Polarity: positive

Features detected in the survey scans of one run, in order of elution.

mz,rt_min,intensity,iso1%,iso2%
128.955,0.42,4.4e1,-,-
135.948,0.42,1.3e1,-,-
186.957,0.43,2.8e1,-,-
156.969,0.43,9.1e0,-,-
158.002,0.44,1.7e1,-,-
112.959,0.44,1.0e1,-,-
102.092,0.46,8.1e0,-,-
143.957,0.49,2.2e1,-,-
111.029,0.49,7.5e0,-,-
114.969,0.50,1.3e1,-,-
142.959,0.52,1.1e1,-,-
112.957,0.52,1.3e1,-,-
208.945,0.52,9.1e0,-,-
111.972,0.55,6.6e0,-,-
112.962,0.56,1.1e1,-,-
135.945,0.57,1.5e1,-,-
102.015,0.57,8.6e0,-,-
130.969,0.57,4.6e1,-,-
139.966,0.58,1.2e1,-,-
453.796,0.58,5.5e0,-,-
107.949,0.59,9.5e0,-,-
143.962,0.60,2.8e1,-,-
115.959,0.60,7.1e0,-,-
102.010,0.60,7.1e0,-,-
145.938,0.61,3.7e1,-,-
186.961,0.61,2.9e1,-,-
117.937,0.62,3.1e1,-,-
100.930,0.62,5.1e0,-,-
143.957,0.63,2.6e1,-,-
139.965,0.66,1.0e1,-,-
102.090,0.66,5.1e0,-,-
146.166,0.68,3.5e1,-,-
143.961,0.68,9.1e0,-,-
113.007,0.69,1.1e1,-,-
296.942,0.70,3.4e1,-,-
133.001,0.70,3.2e1,-,-
116.986,0.70,2.3e1,-,-
256.947,0.70,2.0e1,-,-
105.967,0.70,8.1e0,-,-
222.907,0.71,3.1e1,-,-
123.042,0.71,3.1e1,-,-
483.865,0.71,3.0e1,-,-
496.908,0.71,2.7e1,-,-
232.927,0.71,2.4e1,-,-
110.265,0.71,2.0e1,-,-
755.813,0.71,1.7e1,-,-
185.970,0.71,1.5e1,-,-
170.068,0.71,1.2e1,-,-
525.893,0.72,3.1e1,-,-
226.989,0.72,2.8e1,-,-
105.003,0.72,2.3e1,-,-
100.026,0.73,4.6e1,-,-
301.898,0.73,3.3e1,-,-
149.955,0.73,3.3e1,-,-
145.939,0.74,1.7e1,-,-
1184.470,0.78,4.7e1,-,-
1117.474,0.78,4.6e1,-,-
530.752,0.78,4.1e1,-,-
1249.426,0.79,3.9e1,-,-
866.570,0.79,3.9e1,-,-
1328.373,0.79,3.7e1,-,-
1498.295,0.79,3.7e1,-,-
936.534,0.80,4.5e1,-,-
120.069,0.85,4.1e1,-,-
252.975,0.87,2.7e1,-,-
285.010,0.87,2.2e1,-,-
202.951,0.87,1.2e1,-,-
203.050,0.88,4.3e1,-,-
127.042,0.88,3.3e1,-,-
543.121,0.88,2.5e1,-,-
159.054,0.90,4.7e1,-,-
166.923,0.90,1.4e1,-,-
1189.428,0.93,2.9e1,-,-
1179.246,0.93,2.0e1,-,-
120.065,0.93,1.7e1,-,-
109.030,0.94,4.1e1,-,-
541.637,0.94,2.9e1,-,-
324.060,0.95,4.2e1,-,-
115.041,0.95,3.8e1,-,-
397.047,0.95,2.9e1,-,-
777.126,0.95,2.9e1,-,-
631.133,0.95,2.8e1,-,-
157.017,0.95,2.4e1,-,-
776.100,0.96,4.4e1,-,-
136.065,0.96,3.6e1,-,-
386.031,0.96,2.5e1,-,-
1203.271,0.96,1.3e1,-,-
106.052,0.96,1.3e1,-,-
494.013,0.97,2.1e1,-,-
859.122,0.98,3.8e1,-,-
912.040,0.98,1.6e1,-,-
519.002,1.00,2.4e1,-,-
212.847,1.00,1.6e1,-,-
104.064,1.01,5.1e0,-,-
531.070,1.01,2.5e1,-,-
184.072,1.03,1.7e1,-,-
147.078,1.04,2.2e1,-,-
285.920,1.04,1.7e1,-,-
189.045,1.04,1.5e1,-,-
332.968,1.05,6.1e0,-,-
277.034,1.06,4.4e1,-,-
129.019,1.06,8.5e0,-,-
101.024,1.06,6.1e0,-,-
115.965,1.06,5.1e0,-,-
128.954,1.07,1.4e1,-,-
130.049,1.08,2.5e1,-,-
230.990,1.08,1.7e1,-,-
148.062,1.09,3.4e1,-,-
158.967,1.09,1.8e1,-,-
406.986,1.09,5.1e0,-,-
229.978,1.10,2.2e1,-,-
531.058,1.10,1.0e1,-,-
241.926,1.11,1.5e1,-,-
544.133,1.11,6.1e0,-,-
185.965,1.11,5.1e0,-,-
321.968,1.12,2.6e1,-,-
115.044,1.12,1.2e1,-,-
324.964,1.12,1.0e1,-,-
189.954,1.13,1.0e1,-,-
143.037,1.13,9.1e0,-,-
243.968,1.13,6.1e0,-,-
115.958,1.15,5.9e0,-,-
288.941,1.15,5.1e0,-,-
113.965,1.18,3.4e1,-,-
259.966,1.18,1.1e1,-,-
115.042,1.20,9.1e0,-,-
643.179,1.20,7.1e0,-,-
130.053,1.21,2.1e1,-,-
128.954,1.22,2.6e1,-,-
133.055,1.22,1.6e1,-,-
193.926,1.22,1.2e1,-,-
229.968,1.23,9.1e0,-,-
259.961,1.23,1.1e1,-,-
322.078,1.23,1.0e1,-,-
102.086,1.23,6.1e0,-,-
145.053,1.23,6.1e0,-,-
349.953,1.23,6.1e0,-,-
111.037,1.23,5.6e0,-,-
396.026,1.24,2.1e1,-,-
139.023,1.25,6.1e0,-,-
113.025,1.25,5.4e0,-,-
275.989,1.26,2.0e1,-,-
145.931,1.26,1.2e1,-,-
114.974,1.27,1.0e1,-,-
112.956,1.27,6.1e0,-,-
260.972,1.27,6.1e0,-,-
152.056,1.28,3.9e1,-,-
174.078,1.28,5.1e0,-,-
143.959,1.29,1.4e1,-,-
129.025,1.29,8.1e0,-,-
543.061,1.29,7.5e0,-,-
115.047,1.29,1.7e1,-,-
101.022,1.29,1.5e1,-,-
380.006,1.29,6.1e0,-,-
118.948,1.29,5.1e0,-,-
115.040,1.31,2.1e1,-,-
217.954,1.31,1.3e1,-,-
127.038,1.31,9.1e0,-,-
193.932,1.31,7.5e0,-,-
358.925,1.31,5.1e0,-,-
161.094,1.32,3.2e1,-,-
261.058,1.32,1.1e1,-,-
189.037,1.33,1.7e1,-,-
124.042,1.34,1.5e1,-,-
186.949,1.35,1.1e1,-,-
128.952,1.37,2.7e1,-,-
185.958,1.37,8.0e0,-,-
210.935,1.38,5.1e0,-,-
158.962,1.39,3.8e1,-,-
148.062,1.40,1.8e1,-,-
467.990,1.40,1.0e1,-,-
152.056,1.40,9.3e0,-,-
117.934,1.40,9.1e0,-,-
449.962,1.40,6.1e0,-,-
202.948,1.40,6.1e0,-,-
465.961,1.41,1.4e1,-,-
191.015,1.41,1.0e1,-,-
134.043,1.41,6.1e0,-,-
189.041,1.42,1.2e1,-,-
123.049,1.43,5.1e0,-,-
115.038,1.44,9.1e0,-,-
329.943,1.45,1.2e1,-,-
261.037,1.46,7.1e0,-,-
117.938,1.47,1.1e1,-,-
102.087,1.47,5.6e0,-,-
443.969,1.49,1.4e1,-,-
212.942,1.49,1.2e1,-,-
118.085,1.49,1.0e1,-,-
223.061,1.49,8.1e0,-,-
461.970,1.50,3.4e1,-,-
143.036,1.51,4.2e1,-,-
141.021,1.51,3.7e1,-,-
228.050,1.51,2.4e1,-,-
244.993,1.51,1.4e1,-,-
454.982,1.51,9.1e0,-,-
359.985,1.51,6.1e0,-,-
222.063,1.51,4.7e1,-,-
451.989,1.52,2.2e1,-,-
452.993,1.52,2.2e1,-,-
485.014,1.52,6.1e0,-,-
157.014,1.53,4.7e1,-,-
682.901,1.53,2.6e1,-,-
263.007,1.53,1.2e1,-,-
215.016,1.54,3.6e1,-,-
187.108,1.54,1.5e1,-,-
115.041,1.54,7.9e0,-,-
193.036,1.54,7.4e0,-,-
201.958,1.55,3.1e1,-,-
322.085,1.55,2.9e1,-,-
425.996,1.55,8.1e0,-,-
246.952,1.56,7.8e0,-,-
328.568,1.56,5.1e0,-,-
148.061,1.56,1.1e1,-,-
102.014,1.56,8.1e0,-,-
191.971,1.56,5.1e0,-,-
337.595,1.57,3.6e1,-,-
568.135,1.57,1.7e1,-,-
113.964,1.58,3.3e1,-,-
673.186,1.58,2.2e1,-,-
391.013,1.58,1.0e1,-,-
114.970,1.58,8.1e0,-,-
175.117,1.59,1.3e1,-,-
328.576,1.59,7.1e0,-,-
202.953,1.60,9.1e0,-,-
128.952,1.61,4.1e1,-,-
182.964,1.61,1.1e1,-,-
145.929,1.62,1.4e1,-,-
130.053,1.62,3.2e1,-,-
544.141,1.62,1.0e1,-,-
139.970,1.62,9.1e0,-,-
238.925,1.62,5.1e0,-,-
153.041,1.64,1.1e1,-,-
189.041,1.64,8.3e0,-,-
275.989,1.65,6.1e0,-,-
228.968,1.67,4.5e1,-,-
114.955,1.67,9.6e0,-,-
348.067,1.67,1.0e1,-,-
104.107,1.68,1.3e1,-,-
130.011,1.68,7.1e0,-,-
364.060,1.69,5.1e0,-,-
102.010,1.70,6.1e0,-,-
139.005,1.72,1.6e1,-,-
145.925,1.72,1.1e1,-,-
143.957,1.73,1.9e1,-,-
186.961,1.73,1.7e1,-,-
135.947,1.73,1.4e1,-,-
107.950,1.73,8.5e0,-,-
104.108,1.75,1.0e1,-,-
170.087,1.75,1.0e1,-,-
106.997,1.77,6.1e0,-,-
348.071,1.78,1.5e1,-,-
121.067,1.80,2.4e1,-,-
130.052,1.82,4.7e1,-,-
106.050,1.82,5.1e0,-,-
186.958,1.83,2.7e1,-,-
245.062,1.83,1.7e1,-,-
290.569,1.83,1.6e1,-,-
152.073,1.83,6.1e0,-,-
202.948,1.83,6.1e0,-,-
333.132,1.83,1.7e1,-,-
115.042,1.83,8.2e0,-,-
115.968,1.84,1.1e1,-,-
111.023,1.85,9.0e0,-,-
158.006,1.86,1.8e1,-,-
275.555,1.89,1.2e1,-,-
119.049,1.89,4.2e1,-,-
189.960,1.89,3.0e1,-,-
298.565,1.89,2.9e1,-,-
666.054,1.89,2.1e1,-,-
213.982,1.90,2.7e1,-,-
275.023,1.91,1.3e1,-,-
145.960,1.92,8.1e0,-,-
100.510,1.93,7.1e0,-,-
111.978,1.93,6.1e0,-,-
143.115,1.94,9.7e0,-,-
205.036,1.94,2.6e1,-,-
112.958,1.94,1.5e1,-,-
484.114,1.94,1.3e1,-,-
349.081,1.97,3.6e1,-,-
143.963,1.99,1.4e1,-,-
307.575,2.00,7.1e0,-,-
114.976,2.01,9.3e0,-,-
702.136,2.02,1.0e1,-,-
130.004,2.04,5.8e0,-,-
322.087,2.10,1.0e1,-,-
130.049,2.10,6.8e0,-,-
156.970,2.10,5.1e0,-,-
130.006,2.11,9.1e0,-,-
208.944,2.11,6.1e0,-,-
111.020,2.12,1.8e1,-,-
246.149,2.12,1.4e1,-,-
221.096,2.13,1.0e1,-,-
202.954,2.16,9.1e0,-,-
112.968,2.16,7.1e0,-,-
111.017,2.17,1.0e1,-,-
369.062,2.18,7.2e0,-,-
112.017,2.18,7.1e0,-,-
123.043,2.19,7.8e0,-,-
130.969,2.20,4.7e1,9,-
128.952,2.20,4.6e1,-,-
322.094,2.20,6.2e0,-,-
171.996,2.22,5.1e0,-,-
182.965,2.23,8.1e0,-,-
110.020,2.24,6.1e0,-,-
115.964,2.25,1.2e1,-,-
102.011,2.26,9.1e0,-,-
110.015,2.27,6.1e0,-,-
347.191,2.27,5.1e0,-,-
191.073,2.28,8.1e0,-,-
139.039,2.31,6.1e0,-,-
114.972,2.32,1.7e1,-,-
189.123,2.33,2.4e1,-,-
111.020,2.33,2.3e1,-,-
145.929,2.33,1.7e1,-,-
286.141,2.36,1.3e1,-,-
171.990,2.36,7.1e0,-,-
100.511,2.38,7.0e0,-,-
186.954,2.39,3.1e1,-,-
145.931,2.40,1.9e1,-,-
217.159,2.41,4.2e1,-,-
102.018,2.41,1.2e1,-,-
195.906,2.43,5.5e0,-,-
186.959,2.44,3.1e1,-,-
169.984,2.44,8.1e0,-,-
111.020,2.45,2.7e1,-,-
102.011,2.46,1.0e1,-,-
115.964,2.47,1.0e1,-,-
149.958,2.47,8.1e0,-,-
156.973,2.49,9.1e0,-,-
143.031,2.49,7.1e0,-,-
158.005,2.50,2.9e1,-,-
116.071,2.52,1.6e1,-,-
189.958,2.54,1.2e1,-,-
130.007,2.55,1.2e1,-,-
169.983,2.55,5.1e0,-,-
145.928,2.55,1.2e1,-,-
149.062,2.56,2.8e1,-,-
107.050,2.57,1.9e1,-,-
452.177,2.58,1.3e1,-,-
100.511,2.58,9.1e0,-,-
171.991,2.58,7.1e0,-,-
156.969,2.59,9.1e0,-,-
128.952,2.60,4.1e1,-,-
141.963,2.60,3.9e1,-,-
115.967,2.60,1.6e1,-,-
193.933,2.60,7.1e0,-,-
117.934,2.60,1.1e1,-,-
311.126,2.61,2.4e1,-,-
435.151,2.61,5.6e0,-,-
369.090,2.62,7.1e0,-,-
368.105,2.63,3.3e1,-,-
102.091,2.65,5.1e0,-,-
111.018,2.66,2.9e1,-,-
169.057,2.66,1.5e1,-,-
422.161,2.66,8.1e0,-,-
116.977,2.66,6.1e0,-,-
137.021,2.66,5.1e0,-,-
369.995,2.66,3.6e1,-,-
157.131,2.66,1.7e1,-,-
156.963,2.67,9.7e0,-,-
100.507,2.67,8.1e0,-,-
132.103,2.68,7.1e0,-,-
158.006,2.69,2.1e1,-,-
171.985,2.69,5.1e0,-,-
114.967,2.72,9.0e0,-,-
100.512,2.72,5.9e0,-,-
236.944,2.73,1.1e1,-,-
130.012,2.73,9.4e0,-,-
141.962,2.74,4.6e1,-,-
286.181,2.74,1.2e1,-,-
173.129,2.75,1.5e1,-,-
111.972,2.77,7.1e0,-,-
115.962,2.78,1.1e1,-,-
404.152,2.79,2.8e1,-,-
331.001,2.80,3.4e1,-,-
158.083,2.80,9.1e0,-,-
110.020,2.80,7.1e0,-,-
141.958,2.81,3.8e1,-,-
117.935,2.82,1.0e1,-,-
128.955,2.82,4.1e1,-,-
155.005,2.85,8.1e0,-,-
322.100,2.85,6.1e0,-,-
159.033,2.86,2.2e1,-,-
100.507,2.86,1.1e1,-,-
130.010,2.87,1.3e1,-,-
156.965,2.87,1.1e1,-,-
102.094,2.87,6.1e0,-,-
124.958,2.87,5.1e0,-,-
102.014,2.87,1.3e1,-,-
112.961,2.88,1.6e1,-,-
111.022,2.89,2.6e1,-,-
186.957,2.90,3.3e1,-,-
231.173,2.91,4.2e1,-,-
110.016,2.92,8.9e0,-,-
115.965,2.93,1.4e1,-,-
319.143,2.94,3.9e1,-,-
114.972,2.94,1.1e1,-,-
116.978,2.94,5.1e0,-,-
128.955,2.95,4.5e1,-,-
158.004,2.95,3.0e1,-,-
